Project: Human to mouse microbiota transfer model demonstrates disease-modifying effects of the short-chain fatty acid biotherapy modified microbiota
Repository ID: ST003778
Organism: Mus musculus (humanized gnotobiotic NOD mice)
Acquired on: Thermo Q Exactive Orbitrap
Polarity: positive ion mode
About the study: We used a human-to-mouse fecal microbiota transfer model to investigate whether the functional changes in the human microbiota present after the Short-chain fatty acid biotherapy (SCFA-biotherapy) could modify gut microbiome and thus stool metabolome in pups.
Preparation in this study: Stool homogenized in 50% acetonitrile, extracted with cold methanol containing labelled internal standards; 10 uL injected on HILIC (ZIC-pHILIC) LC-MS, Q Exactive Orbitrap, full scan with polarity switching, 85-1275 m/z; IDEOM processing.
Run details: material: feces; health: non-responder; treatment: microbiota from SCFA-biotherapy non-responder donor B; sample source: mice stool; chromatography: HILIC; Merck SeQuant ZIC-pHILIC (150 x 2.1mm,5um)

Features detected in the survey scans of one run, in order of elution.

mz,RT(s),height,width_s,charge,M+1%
392.1900,694,1.1e6,26,-,-
293.1136,695,3.2e6,27,-,-
329.0847,695,2.9e6,49,-,-
323.1240,695,1.3e6,47,-,-
203.1396,695,1.1e6,22,-,-
148.0972,696,5.2e6,31,-,-
158.0452,696,3.5e6,16,-,-
189.0959,696,2.7e6,12,-,-
173.0561,696,1.1e6,14,-,-
261.1448,697,5.5e6,22,-,-
225.0873,697,2.0e6,30,-,-
381.1867,697,1.2e6,16,-,-
325.1761,697,1.2e6,58,-,-
244.0803,697,5.5e6,76,-,-
197.0539,697,3.0e6,18,-,-
127.0392,697,2.0e6,48,-,-
357.2500,697,1.8e6,21,-,-
233.1132,697,1.8e6,25,-,-
237.0870,697,1.5e6,15,-,-
239.0896,697,1.1e6,17,-,-
197.0927,698,4.0e6,15,-,-
240.1234,698,3.7e6,19,-,-
320.1635,698,2.8e6,14,-,-
291.1277,698,2.7e6,14,-,-
176.1285,698,2.2e6,16,-,-
138.0552,698,2.0e6,21,-,-
351.1543,698,1.2e6,44,-,-
191.1113,698,1.1e6,27,-,-
207.0869,699,2.4e6,32,-,-
371.1826,699,1.7e6,30,-,-
153.0550,699,1.4e6,33,-,-
217.0692,699,1.4e6,35,-,-
375.1398,699,1.4e6,25,-,-
396.1287,699,1.3e6,48,-,-
211.1062,700,3.4e6,15,-,-
205.1383,700,1.1e6,16,-,-
194.1182,701,5.3e6,16,-,-
414.2027,701,3.3e6,17,-,-
252.1080,701,2.4e6,26,-,-
413.1929,701,1.2e6,14,-,-
238.1441,701,1.1e6,12,-,-
163.1162,702,1.9e6,14,-,-
314.1443,702,1.5e6,26,-,-
418.2302,702,1.3e6,18,-,-
200.0927,703,2.2e6,24,-,-
434.2283,704,2.0e6,17,-,-
431.1677,704,1.1e6,12,-,-
415.2064,704,1.1e6,18,-,-
342.0804,705,1.1e6,10,-,-
379.1986,706,5.1e6,18,-,-
214.1082,706,2.4e6,27,-,-
380.1974,706,1.3e6,16,-,-
385.1732,706,1.3e6,18,-,-
514.2507,706,1.3e6,92,-,-
271.0923,706,1.2e6,16,-,-
127.0505,707,3.7e6,17,-,-
227.1142,707,2.0e6,16,-,-
310.1767,707,1.6e6,30,-,-
213.0876,708,2.8e6,12,-,-
206.0452,708,2.5e6,20,-,-
351.1766,708,2.0e6,16,-,-
310.0910,708,1.6e6,49,-,-
343.1466,709,1.1e6,28,-,-
306.1192,710,4.8e6,29,-,-
346.1117,710,3.6e6,21,-,-
417.1890,710,1.5e6,42,-,-
214.0826,710,1.4e6,23,-,-
319.1503,711,3.7e6,25,-,-
347.1250,711,3.5e6,31,1,37
112.0507,711,3.2e6,15,-,-
177.0876,711,1.6e6,58,-,-
373.1606,711,1.3e6,40,-,-
202.1192,712,3.0e6,15,-,-
279.1085,712,2.4e6,17,-,-
364.1606,712,1.1e6,46,-,-
180.0662,712,1.1e6,11,-,-
205.0825,713,4.1e6,26,-,-
331.1623,713,4.0e6,25,-,-
386.1563,713,3.8e6,19,1,19
267.0977,713,2.4e6,21,-,-
272.1490,713,2.1e6,31,-,-
333.1659,713,1.1e6,31,-,-
263.1116,714,2.7e6,18,-,-
266.0758,714,2.0e6,14,-,-
222.0548,714,1.7e6,12,-,-
198.1244,714,1.4e6,15,-,-
261.2007,714,1.4e6,28,-,-
394.1684,714,1.2e6,25,-,-
319.0995,715,4.4e6,29,-,-
228.0985,715,3.6e6,20,-,-
355.1486,715,3.1e6,26,-,-
264.1447,715,1.6e6,26,-,-
188.0383,715,1.3e6,14,-,-
301.1388,716,2.5e6,20,-,-
427.1831,717,3.4e6,22,-,-
218.1390,717,2.2e6,30,-,-
165.0551,717,1.4e6,18,-,-
266.1132,717,1.2e6,15,-,-
238.0715,718,4.8e6,38,1,18
313.1520,718,1.6e6,14,-,-
